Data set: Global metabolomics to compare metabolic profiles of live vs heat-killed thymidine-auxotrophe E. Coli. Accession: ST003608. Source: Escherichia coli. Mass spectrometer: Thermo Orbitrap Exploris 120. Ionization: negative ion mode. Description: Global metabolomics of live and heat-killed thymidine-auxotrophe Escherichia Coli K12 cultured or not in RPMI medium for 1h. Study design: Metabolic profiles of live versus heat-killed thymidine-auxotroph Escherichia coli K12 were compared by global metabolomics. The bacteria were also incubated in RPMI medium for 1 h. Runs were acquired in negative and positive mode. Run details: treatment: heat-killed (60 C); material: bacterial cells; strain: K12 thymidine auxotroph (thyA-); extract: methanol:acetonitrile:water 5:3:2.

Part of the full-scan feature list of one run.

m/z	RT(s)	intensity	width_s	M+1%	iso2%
762.463	167	9.8e4	2	-	-
216.854	167	8.5e4	3	-	-
72.943	167	8.5e4	2	-	-
551.363	167	1.0e5	2	-	-
407.060	167	9.3e4	3	-	-
690.506	167	8.6e4	2	-	-
750.637	167	1.2e5	2	-	-
115.004	167	1.2e5	8	-	-
423.146	167	9.7e4	2	-	-
460.257	167	8.3e4	3	-	-
484.331	167	7.4e4	2	-	-
94.925	168	5.7e5	5	-	-
500.252	168	1.4e5	2	-	-
96.922	168	1.2e5	5	-	-
743.543	168	1.2e5	6	-	-
275.049	168	1.1e5	4	-	-
179.910	168	1.0e5	2	-	-
718.315	168	2.1e5	5	36	-
737.625	168	1.7e5	5	-	-
677.586	168	1.6e5	1	-	-
91.816	168	1.3e5	4	-	-
368.247	168	1.3e5	4	-	-
529.297	168	1.1e5	2	-	-
154.869	168	1.0e5	3	-	-
78.168	168	7.8e4	3	-	-
779.571	168	6.1e4	2	-	-
509.386	168	4.4e5	4	-	-
571.513	168	3.7e5	2	42	-
91.317	168	3.6e5	1	-	-
705.570	168	3.4e5	6	-	-
537.394	168	2.9e5	10	-	-
660.381	168	2.4e5	4	-	-
791.403	168	1.5e5	4	-	-
657.458	168	1.5e5	14	-	-
633.433	168	1.4e5	2	-	-
351.203	168	9.8e4	3	-	-
579.358	168	8.2e4	4	-	-
697.271	168	3.7e5	7	-	-
501.248	168	1.7e5	5	-	-
592.336	168	1.6e5	12	-	-
157.863	168	1.3e5	3	-	-
473.271	168	9.7e4	4	-	-
187.098	168	7.5e4	2	-	-
153.869	169	7.4e5	21	-	-
160.911	169	1.6e5	1	-	-
275.059	169	1.3e5	18	-	-
630.370	169	1.1e5	5	-	-
348.093	169	1.1e5	2	-	-
315.254	169	1.1e5	2	-	-
169.834	169	4.3e5	6	-	-
546.240	169	1.1e5	2	-	-
202.076	169	1.1e5	10	-	-
313.165	169	9.9e4	4	-	-
375.070	169	7.7e4	2	-	-
171.832	169	1.5e5	5	-	-
127.341	169	1.8e5	1	-	-
714.428	169	1.4e5	4	-	-
77.141	169	1.4e5	6	-	-
691.565	169	1.3e5	2	-	-
489.265	169	1.2e5	8	-	-
611.329	169	9.8e4	3	-	-
174.042	169	8.9e4	4	-	-
365.279	170	6.5e5	5	-	-
80.167	170	6.0e5	2	-	-
488.271	170	3.1e5	22	-	-
80.279	170	2.5e5	2	-	-
779.461	170	1.9e5	2	-	-
91.816	170	1.4e5	2	-	-
392.317	170	1.2e5	3	-	-
127.841	170	1.1e5	29	-	-
535.413	170	1.1e5	1	-	-
83.281	170	1.1e5	3	-	-
423.252	170	9.0e4	5	-	-
75.507	170	7.8e4	3	-	-
705.580	170	3.2e5	3	-	-
847.443	170	2.9e5	3	60	-
251.096	170	2.4e5	2	-	-
827.567	170	1.2e5	2	-	-
375.286	170	1.2e5	3	-	-
267.233	170	1.1e5	2	-	-
391.262	170	1.7e5	2	-	-
248.582	170	1.6e5	5	-	-
144.041	170	1.1e5	2	-	-
776.544	171	1.4e5	2	-	-
365.299	171	1.2e5	2	-	-
381.241	171	1.1e5	4	-	-
554.850	171	1.7e5	2	-	-
402.143	171	1.3e5	4	-	-
268.059	171	1.0e5	9	-	-
518.263	171	9.8e4	6	-	-
831.493	171	7.2e4	2	-	-
162.866	171	1.6e5	12	-	-
138.020	171	1.0e5	3	-	-
146.035	171	1.0e5	5	-	-
681.544	171	6.5e5	3	-	-
805.477	171	3.5e5	4	49	37
127.341	171	1.9e5	2	-	-
85.949	171	1.8e5	3	-	-
138.890	171	1.4e5	8	-	-
413.231	171	1.0e5	5	-	-
708.590	171	9.6e4	2	-	-
202.082	171	9.4e4	5	-	-
483.328	172	3.3e5	15	-	-
582.404	172	1.3e5	2	-	-
338.237	172	1.1e5	9	-	-
365.234	172	9.6e4	5	-	-
134.866	172	1.4e5	10	-	-
366.252	172	1.0e5	3	-	-
134.897	172	1.9e5	4	-	-
511.334	172	1.6e5	24	-	-
493.188	172	9.4e4	2	-	-
137.024	172	6.2e4	3	-	-
127.341	172	1.7e5	1	-	-
180.034	172	9.9e4	8	-	-
593.258	172	9.8e4	2	-	-
141.017	172	8.6e4	2	-	-
721.613	172	7.1e4	1	-	-
425.186	173	1.1e5	4	-	-
410.294	173	1.0e5	4	-	-
591.342	173	1.8e5	3	-	-
396.296	173	1.1e5	11	-	-
802.433	173	9.6e4	2	-	-
443.268	173	8.8e4	4	-	-
127.897	173	7.7e4	2	-	-
369.268	173	7.2e5	5	-	-
632.430	173	2.5e5	7	-	-
778.420	173	1.9e5	2	-	-
535.402	173	1.4e5	7	-	-
705.517	173	1.1e5	2	-	-
68.996	173	9.0e4	3	-	-
88.004	173	6.2e4	1	-	-
591.333	174	2.8e5	4	-	-
365.289	174	1.8e5	4	-	-
91.816	174	1.3e5	3	-	-
727.632	174	1.2e5	15	-	-
484.331	174	9.2e4	4	-	-
523.216	174	9.1e4	4	-	-
690.507	174	8.7e4	4	-	-
577.246	174	6.5e4	2	-	-
514.358	174	4.8e5	15	-	-
659.379	174	4.0e5	68	-	-
420.153	174	2.6e5	17	-	-
177.913	174	2.4e5	26	-	-
677.519	174	1.3e5	2	-	-
298.156	174	1.1e5	8	-	-
99.926	174	1.1e5	6	-	-
448.239	174	1.0e5	2	-	-
479.297	174	1.0e5	2	-	-
281.129	174	8.8e4	3	-	-
126.905	174	8.7e4	4	-	-
506.208	174	8.3e4	6	-	-
597.529	174	4.5e5	2	55	-
509.386	174	4.0e5	4	-	-
65.260	174	3.3e5	53	-	-
447.244	174	1.6e5	6	-	-
680.478	174	1.5e5	19	-	-
683.549	174	1.5e5	2	-	-
631.365	174	1.4e5	4	-	-
797.556	174	1.3e5	6	-	-
739.632	174	1.3e5	9	-	-
731.543	174	1.2e5	2	-	-
136.863	174	1.2e5	4	-	-
691.565	174	1.1e5	9	-	-
425.071	174	1.0e5	5	-	-
169.389	174	1.0e5	14	-	-
559.308	174	1.0e5	5	-	-
471.264	174	1.0e5	4	-	-
393.278	174	9.8e4	4	-	-
633.433	174	8.8e4	4	-	-
134.011	174	8.6e4	3	-	-
469.294	174	8.0e4	4	-	-
365.249	174	6.6e5	14	-	-
303.210	174	1.3e5	1	-	-
587.323	174	1.1e5	2	-	-
827.566	175	1.3e5	23	73	-
538.396	175	1.1e5	13	-	-
168.989	175	1.1e5	6	-	-
331.284	175	9.2e4	2	-	-
693.573	175	9.1e4	2	-	-
65.372	175	6.2e4	5	-	-
703.592	175	1.6e5	4	-	-
740.516	175	1.3e5	8	-	-
529.297	175	1.1e5	5	-	-
525.357	175	1.1e5	16	-	-
615.371	175	9.4e4	2	-	-
375.302	175	6.5e4	2	-	-
365.280	175	6.3e5	5	-	-
509.386	175	3.8e5	5	-	-
728.523	175	3.6e5	22	-	-
650.305	175	2.2e5	1	-	-
453.281	175	1.2e5	12	-	-
109.016	175	1.1e5	4	-	-
802.433	175	8.8e4	6	-	-
581.434	175	3.2e5	8	-	-
667.314	175	1.9e5	6	-	-
70.946	175	1.5e5	2	-	-
691.529	175	9.2e4	2	-	-
577.264	175	7.9e4	3	-	-
547.235	176	1.3e5	6	-	-
623.215	176	1.1e5	15	-	-
757.556	176	8.6e4	3	-	-
174.042	176	8.2e4	2	-	-
169.389	176	7.2e4	2	-	-
666.318	176	1.3e5	24	-	-
84.009	176	5.2e5	18	-	-
649.303	176	3.9e5	35	-	-
315.254	176	1.2e5	2	-	-
829.564	176	1.0e5	4	-	-
604.354	176	1.0e5	3	-	-
369.241	176	1.0e5	6	-	-
199.007	176	9.9e4	2	-	-
65.015	176	9.2e4	3	-	-
724.622	176	8.5e4	4	-	-
465.354	176	8.4e4	3	-	-
899.624	176	8.3e4	2	-	-
369.268	176	6.6e5	3	13	-
539.390	176	1.9e5	3	-	-
365.236	176	1.3e5	5	-	-
534.354	176	1.2e5	7	-	-
118.933	176	1.2e5	12	-	-
582.437	176	1.2e5	12	-	-
116.934	176	1.2e5	3	-	-
443.269	176	1.0e5	4	-	-
677.519	176	9.9e4	2	-	-
202.076	176	9.7e4	11	-	-
343.164	176	8.8e4	2	-	-
187.098	176	8.3e4	2	-	-
375.286	176	8.2e4	1	-	-
752.644	176	8.2e4	8	-	-
336.966	177	9.6e4	5	-	-
768.667	177	7.3e4	3	-	-
573.323	177	1.7e5	3	-	-
91.816	177	1.3e5	4	-	-
690.508	177	1.3e5	9	-	-
425.186	177	1.2e5	5	-	-
596.453	177	1.0e5	2	-	-
630.370	177	1.0e5	4	-	-
266.151	177	1.0e5	2	-	-
242.176	177	8.1e4	1	-	-
351.087	177	8.1e4	4	-	-
365.284	178	2.2e5	2	-	-
345.175	178	1.1e5	2	-	-
351.203	178	9.3e4	3	-	-
135.902	178	8.2e4	2	-	-
65.372	178	6.1e4	3	-	-
365.280	178	5.5e5	11	-	-
658.445	178	2.0e5	7	-	-
705.580	178	1.8e5	2	-	-
688.581	178	1.2e5	8	-	-
277.058	178	1.0e5	2	-	-
438.308	178	1.0e5	2	-	-
148.994	178	9.7e4	1	-	-
96.020	178	7.3e4	2	-	-
503.227	178	6.8e4	2	-	-
489.265	179	9.7e4	5	-	-
275.050	179	9.4e4	2	-	-
126.905	179	9.2e4	3	-	-
573.331	179	8.9e4	2	-	-
669.298	179	8.0e4	2	-	-
369.268	179	4.7e5	1	-	-
72.993	179	1.2e5	23	-	-
280.051	179	8.5e4	5	-	-
179.071	179	8.4e4	2	-	-
365.252	179	5.5e5	4	-	-
127.341	179	2.1e5	11	-	-
708.591	179	1.3e5	6	-	-
349.073	179	1.3e5	12	-	-
418.344	179	1.0e5	2	-	-
89.024	179	1.0e5	8	-	-
429.245	179	9.2e4	4	-	-
726.500	179	7.7e4	4	-	-
419.169	179	7.2e4	2	-	-
420.153	179	3.8e5	6	-	-
301.239	179	2.0e5	2	-	-
313.192	179	1.5e5	3	-	-
561.438	179	1.4e5	4	-	-
661.358	179	1.1e5	5	-	-
114.949	179	9.4e4	1	-	-
134.011	179	9.4e4	3	-	-
138.020	179	9.4e4	2	-	-
115.004	179	9.0e4	2	-	-
824.647	179	8.8e4	3	-	-
587.322	179	7.5e4	3	-	-
367.246	180	2.9e5	5	-	-
65.059	180	2.8e5	2	-	-
83.025	180	2.7e5	2	-	-
495.318	180	2.1e5	2	-	-
365.293	180	1.4e5	4	-	-
118.016	180	1.2e5	31	-	-
789.592	180	1.1e5	2	-	-
546.239	180	1.1e5	8	-	-
199.007	180	8.0e4	3	-	-
180.034	180	6.2e4	2	-	-
731.436	180	4.8e5	25	-	-
729.625	180	4.5e5	3	54	-
417.341	180	4.1e5	3	-	-
761.470	180	1.4e5	15	-	-
261.985	180	1.3e5	11	-	-
423.145	180	1.2e5	9	-	-
749.634	180	9.6e4	4	-	-
398.314	180	8.9e4	3	-	-
65.170	180	8.4e4	1	-	-
132.900	180	7.1e5	6	-	-
273.075	180	2.9e5	11	-	-
479.118	180	2.9e5	6	25	-
576.367	180	1.7e5	6	-	-
791.403	180	1.7e5	12	66	-
294.210	180	1.4e5	2	-	-
762.464	180	1.3e5	11	-	-
493.188	180	1.0e5	8	-	-
597.349	180	8.6e4	3	-	-
630.369	180	7.6e4	4	-	-
365.284	181	2.9e5	12	-	-
897.813	181	2.3e5	2	81	-
91.816	181	1.4e5	3	-	-
529.297	181	1.4e5	8	-	-
365.232	181	1.1e5	1	-	-
160.937	181	1.0e5	8	-	-
287.994	181	9.4e4	8	-	-
615.359	181	8.6e4	2	-	-
280.974	181	8.1e4	2	-	-
119.024	181	7.1e4	6	-	-
538.396	181	1.2e5	6	-	-
169.389	181	8.3e4	5	-	-
377.298	181	7.8e4	3	-	-
171.832	181	1.6e5	7	-	-
677.519	181	1.2e5	2	-	-
564.250	181	1.1e5	6	-	-
315.254	181	9.1e4	4	-	-
554.850	181	7.7e4	3	-	-
395.239	181	7.5e4	1	-	-
218.941	181	7.1e4	4	-	-
681.544	181	7.0e5	4	-	-
369.268	181	5.4e5	4	-	-
137.892	181	5.2e5	6	-	-
509.385	181	3.7e5	6	-	-
587.356	181	2.2e5	3	-	-
705.581	181	2.0e5	3	-	-
481.115	181	1.9e5	2	-	-
429.214	181	1.3e5	2	-	-
662.378	181	1.1e5	6	-	-
65.372	181	7.7e4	4	-	-
377.237	182	5.2e5	2	26	-
773.534	182	4.3e5	4	-	-
91.317	182	2.8e5	2	-	-
537.489	182	2.2e5	2	-	-
677.585	182	1.8e5	6	-	-
592.336	182	1.2e5	4	-	-
187.098	182	1.1e5	4	-	-
457.275	182	1.1e5	2	-	-
127.897	182	1.1e5	12	-	-
275.059	182	1.1e5	6	-	-
816.496	182	9.1e4	3	-	-
148.994	182	9.0e4	3	-	-
669.298	182	1.1e5	4	-	-
587.322	182	9.8e4	3	-	-
298.156	182	1.0e5	2	-	-
716.425	182	1.0e5	3	-	-
345.174	182	8.8e4	15	-	-
396.317	182	8.7e4	10	-	-
423.252	182	8.7e4	3	-	-
515.361	182	7.5e4	4	-	-
365.288	182	2.1e5	6	-	-
755.640	182	1.6e5	3	-	-
145.027	182	1.0e5	12	-	-
493.313	182	7.6e4	3	-	-
519.258	183	7.0e4	7	-	-
123.902	183	5.7e5	40	-	-
112.986	183	4.2e5	28	-	-
677.586	183	2.0e5	5	-	-
361.278	183	1.1e5	4	-	-
365.230	183	1.0e5	3	-	-
351.087	183	9.9e4	5	-	-
126.905	183	9.8e4	4	-	-
89.024	183	8.9e4	3	-	-
114.949	183	8.8e4	3	-	-
168.989	183	8.8e4	3	-	-
760.510	183	8.3e4	4	-	-
118.933	183	7.9e4	1	-	-
75.009	183	7.4e4	4	-	-
150.887	183	6.8e4	1	-	-
648.308	183	2.9e5	46	-	-
367.246	183	2.9e5	5	-	-
115.004	183	1.1e5	2	-	-
288.072	183	9.3e4	6	-	-
169.389	183	8.3e4	2	-	-
94.981	183	7.8e4	2	-	-
160.869	183	7.4e4	4	-	-
719.487	183	7.4e4	5	-	-
68.996	183	6.9e4	3	-	-
434.169	183	6.8e4	2	-	-
134.897	184	1.8e5	2	-	-
398.258	184	1.1e5	5	-	-
596.453	184	7.9e4	3	-	-
161.914	184	7.5e4	2	-	-
83.025	184	3.3e5	2	-	-
834.578	184	1.0e5	5	-	-
366.221	184	5.8e4	2	-	-
127.341	184	1.6e5	1	-	-
248.582	184	7.7e4	3	-	-
